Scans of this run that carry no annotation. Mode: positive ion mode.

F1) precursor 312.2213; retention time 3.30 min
312.2168 (100)
149.0573 (40)
253.1356 (15)
95.0367 (6)
213.0047 (6)
254.1449 (6)
149.0805 (5)
194.9867 (5)
310.2374 (5)
130.0408 (5)
245.0349 (5)
121.0611 (5)
212.2016 (5)
246.9329 (5)
254.9482 (5)
253.0944 (5)
255.0218 (5)
163.1457 (4)
165.1102 (4)
272.9003 (4)
196.0590 (4)
266.9861 (4)
290.9141 (4)
85.0237 (3)
123.1107 (3)

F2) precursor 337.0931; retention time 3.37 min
121.1043 (100)
237.1214 (95)
277.2246 (87)
279.1652 (84)
212.9333 (68)
135.1215 (62)
93.0706 (51)
273.0891 (51)
252.8831 (46)
292.9596 (46)

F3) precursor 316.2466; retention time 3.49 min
149.0571 (100)
316.2513 (60)
314.2351 (18)
236.9480 (14)
214.9732 (12)
274.9998 (11)
155.0686 (10)
258.1719 (10)
105.0240 (8)
243.9828 (8)
97.0602 (7)
155.1375 (7)
294.1443 (7)
85.0226 (7)
136.9265 (7)
150.0566 (6)
276.2282 (6)
156.1434 (6)
212.9923 (6)
159.0175 (6)
255.0266 (6)
272.9385 (5)
256.0680 (5)
255.1516 (5)
194.9929 (4)
255.9530 (4)
257.0357 (4)
271.2000 (4)

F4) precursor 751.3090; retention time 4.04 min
437.1921 (100)
438.1972 (43)
628.8474 (14)
467.0469 (10)
211.9314 (9)
225.9181 (8)
152.8947 (7)
689.9690 (7)
588.1679 (7)
584.6970 (6)
711.0235 (6)
536.0114 (6)
675.2492 (6)
516.8450 (6)
185.0309 (6)
663.0186 (6)
715.0116 (6)
569.0118 (5)
627.7249 (5)
676.7299 (5)
495.9388 (5)
588.9778 (5)

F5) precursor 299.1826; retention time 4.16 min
299.1841 (100)
253.1808 (6)
295.9683 (5)
192.9983 (4)
127.1077 (4)
231.9626 (4)
293.9455 (4)
297.1974 (4)

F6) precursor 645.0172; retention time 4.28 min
645.0112 (100)
602.0167 (49)
99.0389 (37)
582.9271 (35)
189.0306 (29)
326.0453 (27)
524.9341 (26)
531.0244 (26)
538.9985 (26)
204.9656 (25)
296.8624 (25)
577.0739 (25)
359.9375 (24)
194.9134 (22)
520.9675 (22)
581.0359 (22)
594.2634 (22)
372.9008 (21)
389.2243 (21)
427.9495 (21)
605.1586 (20)
287.0818 (19)
333.0138 (19)
346.8326 (19)
457.6556 (18)
504.1110 (18)
506.7228 (18)
529.0267 (18)

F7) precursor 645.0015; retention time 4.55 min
141.9966 (100)
498.7655 (68)
373.8070 (59)
480.7128 (54)
465.7910 (51)
508.7593 (51)
643.0867 (51)
607.0261 (46)
509.1284 (44)
582.9849 (44)
600.9853 (44)
585.0779 (41)
332.9612 (39)

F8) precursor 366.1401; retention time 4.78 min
366.1355 (100)
80.9425 (37)
324.8799 (34)
279.0451 (30)
239.0277 (28)
321.9585 (27)
323.0302 (27)
176.0580 (23)
196.9900 (23)
304.0446 (20)
320.7459 (20)
263.8470 (19)
360.6866 (19)

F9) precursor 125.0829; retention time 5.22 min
125.0810 (100)
106.9444 (14)

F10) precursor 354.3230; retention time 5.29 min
331.3033 (100)
313.2933 (33)
354.3214 (25)
332.3051 (18)
231.1971 (12)
131.0830 (10)
117.0704 (9)
165.0912 (9)
295.2994 (8)
125.1263 (7)
154.1602 (7)
191.1166 (7)
132.0810 (6)
333.2886 (6)
77.0020 (6)
349.3046 (6)
288.9225 (6)
149.0833 (5)
274.0506 (5)
135.1118 (5)
270.1901 (5)
321.2824 (5)
147.0866 (5)
338.1288 (5)
352.3499 (5)
245.0912 (4)

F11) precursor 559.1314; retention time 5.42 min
559.1320 (100)
373.1053 (8)
357.0669 (6)
225.0401 (5)
224.0629 (3)
301.0511 (3)
375.1053 (2)
268.9958 (2)
371.1030 (2)
372.1032 (2)
449.1203 (2)
374.0964 (2)
356.0657 (2)
359.0645 (2)
358.0654 (2)
503.1569 (1)
223.0640 (1)
365.1300 (1)
284.9966 (1)
556.8739 (1)
285.9998 (1)
287.1064 (1)
314.8035 (1)
328.0387 (1)
373.0676 (1)
480.7631 (1)
76.9955 (1)
96.9199 (1)

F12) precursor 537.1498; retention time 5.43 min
355.0688 (100)
223.0628 (65)
371.1029 (59)
356.0697 (51)
373.1014 (36)
285.0040 (26)
372.1046 (24)
281.0475 (22)
225.0377 (20)
299.0601 (13)
297.1011 (11)
236.1700 (10)
291.0002 (10)
299.0275 (10)
243.1457 (9)
226.0322 (9)
268.1714 (9)
480.8601 (9)
286.0055 (8)
415.0258 (8)
207.0293 (8)
298.0851 (8)
447.1087 (8)
342.0110 (7)
360.0522 (7)
429.2249 (7)
281.2951 (7)
341.0110 (7)

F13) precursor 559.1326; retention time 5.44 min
559.1315 (100)
373.0943 (7)
357.0654 (6)
372.1035 (5)
371.1095 (5)
223.0603 (4)
355.0721 (3)
301.0566 (3)
299.0496 (3)
300.0650 (2)
375.0945 (2)
199.2021 (2)
225.0594 (2)
285.0059 (2)
224.0634 (2)
268.0030 (2)
385.7447 (2)
374.1010 (2)
173.0674 (1)
397.1778 (1)
447.1197 (1)
223.0930 (1)
168.9422 (1)
192.0723 (1)
241.0775 (1)
282.0532 (1)
287.8347 (1)
514.7510 (1)

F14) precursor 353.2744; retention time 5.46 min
331.3025 (100)
332.3071 (20)
147.0795 (19)
111.1137 (15)
349.2964 (12)
285.2706 (10)
311.9241 (10)
75.0204 (9)
310.2048 (9)
83.0806 (8)
175.1311 (8)
260.1620 (8)
115.9464 (7)
95.0103 (7)
131.0857 (7)
251.2710 (6)
331.2386 (6)
283.1717 (6)
313.2943 (6)
351.1147 (6)
185.9822 (6)
295.2751 (6)
314.2881 (6)
103.0419 (5)
279.2768 (5)
307.8117 (5)

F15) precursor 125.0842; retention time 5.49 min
125.0821 (100)
115.9595 (23)
116.9659 (14)
83.0546 (11)

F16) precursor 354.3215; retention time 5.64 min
331.3046 (100)
332.3148 (33)
313.2943 (23)
129.0732 (17)
352.2484 (11)
186.9769 (11)
306.9056 (9)
255.0855 (8)
159.1209 (8)
264.2701 (8)
301.0475 (8)
328.9906 (7)
75.0197 (7)
195.2090 (7)
247.2144 (7)
303.2726 (7)
128.0884 (7)
314.2968 (7)
236.0357 (6)
295.2958 (6)
311.2735 (6)
352.1908 (6)
132.0872 (6)
233.1891 (6)
338.3442 (6)
209.2221 (6)
261.2235 (6)
109.0961 (6)

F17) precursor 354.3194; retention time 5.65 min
331.3046 (100)
332.3031 (31)
313.2943 (29)
76.9994 (24)
314.2971 (22)
147.0781 (14)
245.1914 (12)
329.2837 (11)
185.1151 (8)
259.9020 (8)
239.2217 (7)
295.2919 (7)
296.2868 (7)
218.8691 (7)
257.2321 (7)
145.1006 (6)
283.2377 (6)
222.9435 (6)
313.3344 (6)
84.0821 (6)
279.2871 (6)
117.0648 (5)
235.2829 (5)

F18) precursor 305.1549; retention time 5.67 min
305.1586 (100)
236.8943 (10)
252.9033 (8)
148.0759 (7)
163.0845 (6)
221.8874 (6)
176.9521 (4)
203.8862 (4)
265.0330 (4)
183.9987 (4)

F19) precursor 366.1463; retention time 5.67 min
83.0447 (100)
243.1096 (86)
101.1189 (81)
123.0384 (78)
99.1114 (61)
196.0672 (44)

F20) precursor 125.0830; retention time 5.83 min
116.9692 (100)
83.0512 (72)
115.9612 (51)

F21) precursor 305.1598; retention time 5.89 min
305.1582 (100)
262.8864 (17)
303.1377 (16)
280.8976 (15)
298.9046 (9)
191.8972 (8)
281.9100 (8)
123.0750 (7)
258.8846 (7)
282.8914 (6)
238.8925 (6)
284.9843 (6)
251.8855 (6)
183.0914 (6)
254.8958 (6)
234.8960 (5)
236.8860 (5)

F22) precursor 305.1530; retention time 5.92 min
305.1564 (100)
280.9014 (14)
234.8952 (9)
282.8983 (9)
252.9048 (9)
192.8701 (7)
191.0817 (6)
220.8968 (6)
262.8830 (6)
244.1374 (5)
255.9053 (5)
113.0558 (4)
300.8997 (4)
139.9868 (4)
127.0441 (4)
205.9078 (4)
254.8992 (4)
185.0096 (4)
232.0003 (4)

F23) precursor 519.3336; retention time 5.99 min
347.1765 (100)
459.3023 (81)
403.2396 (79)
460.3085 (43)
461.3077 (25)
404.2459 (14)
291.1169 (13)
190.8957 (12)
349.1798 (12)
481.3086 (12)
348.1837 (10)
182.9505 (8)
277.0108 (8)
217.1049 (8)
292.0981 (8)
454.0439 (8)
235.0569 (7)
444.2544 (7)
483.3098 (7)
137.0518 (7)
232.9785 (7)
345.9081 (7)
215.0859 (6)
235.9734 (6)
460.2692 (6)
517.3218 (6)
335.2365 (6)
456.8871 (6)

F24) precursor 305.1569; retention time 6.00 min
305.1563 (100)
280.9023 (16)
252.9086 (14)
298.9131 (10)
236.9017 (9)
282.9105 (6)
128.9555 (6)
281.9003 (6)
244.2023 (5)
265.8857 (5)
199.1884 (5)
216.8843 (5)
253.8874 (5)
237.9122 (4)
280.8633 (4)
153.0012 (4)
258.9982 (4)
298.7526 (4)
102.9611 (4)
244.8759 (4)
274.9146 (4)
184.8842 (4)
190.9934 (4)

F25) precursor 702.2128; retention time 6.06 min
371.1006 (100)
355.0706 (93)
445.1209 (62)
429.0908 (57)
372.0998 (49)
223.0612 (49)
297.0843 (39)
299.0627 (36)
446.1205 (28)
430.0883 (25)
373.0988 (24)
356.0681 (23)
359.0318 (18)
267.0047 (16)
285.0143 (15)
357.0667 (15)
225.0452 (11)
281.0509 (10)
431.0869 (10)
447.1217 (10)
224.0593 (9)
667.1656 (9)
300.0595 (8)
429.0498 (8)
361.0182 (8)
389.1108 (8)
337.1030 (7)
651.1470 (6)

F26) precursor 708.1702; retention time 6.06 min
708.1681 (100)
358.0700 (17)
374.0952 (16)
373.0976 (14)
357.0701 (10)
355.0732 (10)
375.0917 (9)
361.0369 (8)
223.0661 (8)
301.0642 (8)
285.0197 (8)
225.0648 (7)
433.0888 (7)
299.0554 (7)
432.0842 (6)
299.0766 (6)
372.1111 (6)
431.0959 (6)
445.1219 (6)
300.0638 (5)
167.0511 (5)
447.1123 (5)
362.0285 (5)
221.0816 (5)
356.0860 (5)
538.9926 (5)
637.9020 (5)
508.1060 (4)

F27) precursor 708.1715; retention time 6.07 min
708.1731 (100)
373.0976 (22)
225.0601 (18)
223.0677 (11)
301.0578 (10)
372.1008 (9)
447.1331 (8)
355.0759 (8)
431.0983 (7)
285.0114 (6)
340.2867 (6)
449.1266 (6)
299.0820 (6)
432.0867 (6)
356.0672 (6)
441.1122 (6)
360.0291 (5)
706.3317 (5)
706.1191 (5)
358.0719 (5)
357.0491 (5)
359.0654 (4)
346.9800 (4)
117.0888 (4)
286.0085 (4)
245.0951 (4)
302.0531 (4)
375.0796 (4)

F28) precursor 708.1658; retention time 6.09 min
708.1699 (100)
356.0752 (18)
373.0983 (15)
645.0668 (12)
223.0652 (8)
300.0648 (8)
362.0291 (8)
398.9312 (8)
668.3361 (8)
119.9470 (8)
197.1318 (7)
224.0786 (7)
241.0871 (7)
372.9363 (7)
395.1194 (7)
255.0589 (7)
168.0562 (7)
227.0691 (7)
372.1314 (6)
421.9954 (6)
522.1251 (6)
372.1075 (6)
374.1131 (6)
228.0122 (6)
371.0979 (6)
570.9891 (6)
660.9051 (6)
670.1744 (6)

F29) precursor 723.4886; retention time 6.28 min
663.4568 (100)
607.3868 (66)
664.4515 (62)
685.4366 (24)
686.4442 (22)
495.2701 (20)
608.3906 (18)
361.2765 (16)
551.3391 (14)
665.4407 (12)
664.3149 (12)
320.1030 (11)
686.3974 (11)
383.1372 (10)
593.2766 (10)
384.1590 (9)
441.3135 (9)
552.3362 (9)
530.1348 (8)
484.1607 (8)
232.0510 (8)
279.2139 (8)
244.0564 (7)
307.1473 (7)
436.6706 (7)
439.1862 (7)
596.9911 (7)
327.0690 (7)

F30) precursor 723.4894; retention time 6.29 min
663.4532 (100)
664.4574 (61)
607.3950 (29)
551.3290 (19)
608.3979 (18)
685.4363 (17)
552.3309 (16)
439.2029 (11)
495.2663 (10)
553.3286 (8)
496.2693 (7)
665.4627 (6)
565.5445 (6)
686.4484 (5)
449.7854 (5)
441.2049 (5)
240.0318 (4)
327.1093 (4)
383.1469 (4)
391.2197 (4)
348.2872 (4)
666.4647 (4)
213.0398 (4)
554.9855 (4)
238.0804 (4)
420.2677 (4)
547.7899 (4)
497.2744 (4)

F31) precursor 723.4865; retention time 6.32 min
663.4551 (100)
664.4540 (53)
607.3892 (35)
685.4362 (28)
551.3252 (25)
495.2614 (17)
665.4562 (15)
552.3335 (14)
608.3896 (14)
439.2035 (13)
686.4359 (13)
496.2689 (9)
553.3338 (6)
383.1375 (4)
495.3039 (4)
497.2792 (4)
609.3903 (3)
666.4702 (3)
440.2028 (2)
327.0822 (2)

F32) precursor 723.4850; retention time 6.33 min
663.4530 (100)
607.3925 (42)
664.4545 (41)
551.3286 (26)
495.2655 (22)
685.4335 (21)
608.3946 (17)
439.2049 (12)
552.3342 (11)
665.4575 (9)
496.2709 (6)
686.4380 (5)
609.3964 (4)
383.1429 (4)
553.3298 (2)
666.4716 (2)
327.0799 (2)
663.3565 (2)

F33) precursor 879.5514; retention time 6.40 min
217.1014 (100)
218.1064 (28)
291.2391 (13)
865.2997 (12)
598.9868 (9)
662.9319 (9)
245.8413 (9)
626.9498 (9)
856.3165 (9)
711.6393 (8)
515.2147 (8)
710.1491 (8)
546.2436 (7)
685.4385 (7)
686.4182 (7)
218.8831 (6)
815.7576 (6)
817.0646 (6)
383.1840 (6)
309.1450 (6)
324.9915 (6)
837.3199 (6)
409.2990 (5)

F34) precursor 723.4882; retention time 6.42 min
663.4546 (100)
664.4582 (47)
607.3912 (31)
551.3301 (21)
685.4335 (21)
495.2659 (17)
608.3922 (13)
665.4591 (11)
552.3293 (9)
439.2031 (6)
496.2711 (4)
686.4374 (4)
383.1399 (3)
609.3998 (3)
327.0759 (2)

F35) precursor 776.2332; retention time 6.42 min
355.0699 (100)
371.1005 (98)
223.0632 (50)
445.1178 (48)
372.1054 (43)
356.0698 (38)
429.0888 (29)
359.0271 (22)
299.0629 (21)
430.0915 (20)
297.0816 (19)
357.0702 (19)
776.2292 (16)
285.0121 (15)
519.1417 (14)
503.1047 (14)
300.0573 (13)
504.1064 (13)
360.0298 (12)
281.0490 (12)
446.1225 (11)
267.0061 (10)
167.0508 (9)
373.1020 (8)
447.1209 (8)
341.0168 (7)
415.0273 (7)
521.1440 (7)

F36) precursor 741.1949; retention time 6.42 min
299.0632 (100)
503.1075 (50)
359.0288 (48)
429.0913 (45)
504.1056 (36)
225.0405 (31)
360.0294 (26)
355.0785 (25)
300.0610 (24)
505.0997 (24)
415.0338 (23)
281.0550 (17)
240.0932 (16)
356.0672 (16)
430.0952 (16)
239.0905 (15)
301.0576 (13)
221.0797 (12)
167.0527 (11)
344.9724 (10)
149.0393 (10)
282.0470 (9)
417.0332 (9)
207.0374 (8)
506.0978 (8)
489.0354 (8)
607.3973 (8)
357.0624 (8)

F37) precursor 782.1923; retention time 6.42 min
782.1874 (100)
373.1002 (77)
372.1052 (55)
371.1057 (46)
225.0414 (40)
357.0692 (38)
355.0735 (37)
299.0580 (37)
447.1123 (36)
374.1011 (27)
430.0977 (26)
446.1265 (24)
282.0524 (21)
432.0907 (20)
223.0652 (20)
356.0707 (20)
359.0308 (20)
361.0232 (19)
429.0896 (17)
297.0866 (16)
431.0598 (16)
431.0865 (16)
167.0548 (15)
505.1024 (15)
301.0688 (13)
298.0984 (13)
360.0304 (13)
343.0280 (12)

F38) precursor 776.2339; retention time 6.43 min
371.1037 (100)
355.0696 (53)
445.1216 (44)
372.1026 (38)
429.0917 (32)
299.0612 (32)
446.1215 (29)
503.1086 (20)
356.0699 (19)
223.0622 (18)
297.0793 (17)
359.0289 (16)
430.0878 (15)
373.1021 (15)
504.1109 (14)
357.0629 (13)
224.0657 (12)
285.0068 (10)
281.0493 (10)
167.0523 (9)
776.2319 (9)
300.0815 (8)
447.1148 (8)
341.0207 (6)
374.1003 (6)
298.0800 (6)
225.0632 (6)
361.0222 (5)

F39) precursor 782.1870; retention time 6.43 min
782.1891 (100)
372.1039 (64)
371.1031 (53)
373.0977 (49)
355.0710 (41)
447.1125 (40)
298.0867 (32)
357.0687 (31)
301.0580 (24)
356.0666 (23)
299.0556 (22)
300.0617 (20)
361.0232 (19)
431.0882 (19)
297.0828 (18)
375.0938 (18)
448.1194 (17)
224.0596 (16)
281.0509 (16)
505.1047 (16)
504.1158 (14)
358.0681 (14)
374.0896 (14)
417.0381 (13)
521.1428 (13)
449.1118 (13)
223.0655 (12)
267.9991 (12)

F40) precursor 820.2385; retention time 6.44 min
371.1027 (100)
355.0674 (62)
299.0623 (55)
503.1101 (44)
357.0711 (38)
429.0840 (37)
223.0633 (37)
372.0985 (36)
445.1200 (34)
341.0240 (26)
297.0878 (26)
373.0956 (25)
504.1129 (23)
359.0359 (20)
281.0515 (18)
360.0218 (18)
356.0788 (16)
431.0846 (16)
446.1157 (16)
225.0626 (15)
240.1034 (15)
415.0358 (14)
447.1196 (13)
430.0885 (13)
345.9874 (13)
361.0345 (12)
519.1383 (12)
743.2145 (10)

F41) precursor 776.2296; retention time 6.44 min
371.1027 (100)
355.0705 (64)
372.1003 (44)
445.1228 (43)
299.0637 (38)
223.0620 (26)
373.1028 (24)
429.0937 (23)
446.1223 (21)
297.0830 (20)
504.1073 (17)
359.0277 (17)
503.1040 (15)
519.1307 (14)
298.0834 (14)
356.0706 (14)
447.1205 (13)
430.0935 (12)
285.0059 (11)
663.4581 (11)
300.0641 (10)
114.0646 (9)
224.0622 (9)
520.1369 (8)
361.0315 (8)
358.0733 (8)
268.9828 (7)
374.0662 (7)

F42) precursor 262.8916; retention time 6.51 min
261.1297 (100)
118.9764 (3)
245.8744 (3)
237.9986 (3)
123.0740 (2)
240.8740 (2)
149.0560 (2)

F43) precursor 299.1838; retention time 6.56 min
299.1836 (100)
283.1756 (16)
133.0861 (12)
236.8923 (8)
261.9020 (6)
177.1017 (6)
221.0824 (5)
278.9178 (5)
239.1479 (5)
179.9475 (5)
254.1470 (5)
265.1536 (5)
149.1303 (5)
233.0146 (5)
277.9084 (5)
212.9780 (4)
214.9718 (4)
297.2316 (4)
109.0928 (4)
247.0080 (4)

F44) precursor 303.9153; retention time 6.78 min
280.8977 (100)
234.8934 (50)
262.8938 (43)
298.9091 (32)
282.8951 (26)
252.9048 (25)
250.8884 (22)
244.8866 (18)
167.1023 (15)
263.8945 (14)
211.8723 (13)
254.8990 (12)
236.9090 (12)
209.8808 (11)
235.8987 (11)
281.9006 (11)
113.0556 (11)
236.8903 (11)
243.9032 (10)
206.1232 (10)
209.8598 (9)
203.8770 (9)
205.8678 (9)
243.0933 (9)
171.9253 (8)
147.0969 (8)
302.3499 (8)
285.1792 (8)

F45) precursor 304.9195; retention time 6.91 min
280.9023 (100)
252.9076 (53)
262.8918 (49)
234.8924 (41)
282.8947 (38)
298.9068 (33)
264.8895 (23)
244.8900 (22)
236.8880 (18)
303.1408 (18)
281.9039 (17)
300.9066 (14)
261.8911 (14)
263.8907 (13)
270.9163 (13)
235.8871 (13)
209.9032 (12)
246.8651 (9)
117.9525 (9)
193.8710 (9)
246.8931 (8)
86.0455 (8)
217.8816 (7)
214.8683 (7)
218.8827 (7)
251.8892 (7)
111.0728 (6)
220.8774 (6)

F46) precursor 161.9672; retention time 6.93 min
117.9561 (100)
152.9944 (41)
133.9708 (36)
136.9850 (34)
150.9563 (31)

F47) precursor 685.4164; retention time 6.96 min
625.3807 (100)
626.3853 (47)
513.2592 (40)
569.3172 (28)
570.3195 (23)
627.3843 (18)
401.3504 (14)
647.3751 (13)
647.3475 (12)
213.9786 (12)
627.3293 (12)
641.4130 (10)
395.2867 (10)
356.8109 (10)
558.9572 (9)
475.4716 (9)
516.9973 (9)
401.1447 (8)
408.7927 (8)
176.0657 (7)
438.9975 (7)
467.0937 (7)
514.2632 (7)
528.3271 (7)
113.0549 (7)
132.9878 (7)
626.3151 (7)
682.5945 (7)

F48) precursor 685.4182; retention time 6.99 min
625.3793 (100)
513.2600 (64)
626.3896 (30)
569.3105 (24)
627.3854 (15)
647.3737 (14)
457.1900 (14)
628.3840 (12)
445.5048 (11)
383.2768 (11)
593.0547 (10)
514.2971 (10)
660.9100 (10)
519.1444 (9)
402.1361 (9)
604.9350 (9)
241.9866 (8)
375.1785 (8)
385.0565 (8)
532.9746 (8)
622.2739 (8)
393.4001 (8)
436.8289 (8)
514.2576 (8)
644.9142 (8)
352.8878 (7)
563.1925 (7)
628.2122 (7)

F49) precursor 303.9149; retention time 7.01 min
280.8998 (100)
282.8985 (69)
234.8959 (46)
298.9121 (44)
252.9083 (33)
262.8920 (27)
236.8882 (26)
250.8904 (24)
210.8970 (19)
244.8890 (17)
219.8876 (16)
256.8892 (15)
254.9018 (15)
235.8991 (14)
179.1041 (12)
264.8849 (12)
300.9187 (11)
233.9107 (11)
237.8912 (11)
218.8810 (10)
253.9306 (10)
261.1552 (10)
230.8829 (10)
191.8787 (9)
246.8780 (9)
209.8989 (9)
270.8930 (9)
283.8921 (9)

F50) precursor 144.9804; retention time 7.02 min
121.9618 (100)
144.9784 (80)
131.9543 (19)
132.9642 (15)
134.9588 (10)
115.9580 (9)
135.0267 (8)
98.0926 (6)
116.9430 (5)
116.9630 (5)
118.9650 (5)
84.0486 (5)
123.9598 (5)
133.9651 (4)

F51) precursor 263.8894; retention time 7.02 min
262.1348 (100)
252.9050 (19)
227.8897 (12)
254.9003 (12)
234.8896 (12)
262.0893 (11)
95.0643 (11)
171.1047 (11)
243.8853 (10)
148.9879 (9)
191.8806 (9)
235.8949 (9)
152.9526 (8)
238.9100 (8)
221.8664 (8)
205.1360 (7)
262.1682 (7)
112.0889 (6)
175.9951 (6)

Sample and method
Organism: Homo sapiens
Acquired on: maXis
This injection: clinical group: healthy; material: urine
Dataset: DrugMetabolism
Tags: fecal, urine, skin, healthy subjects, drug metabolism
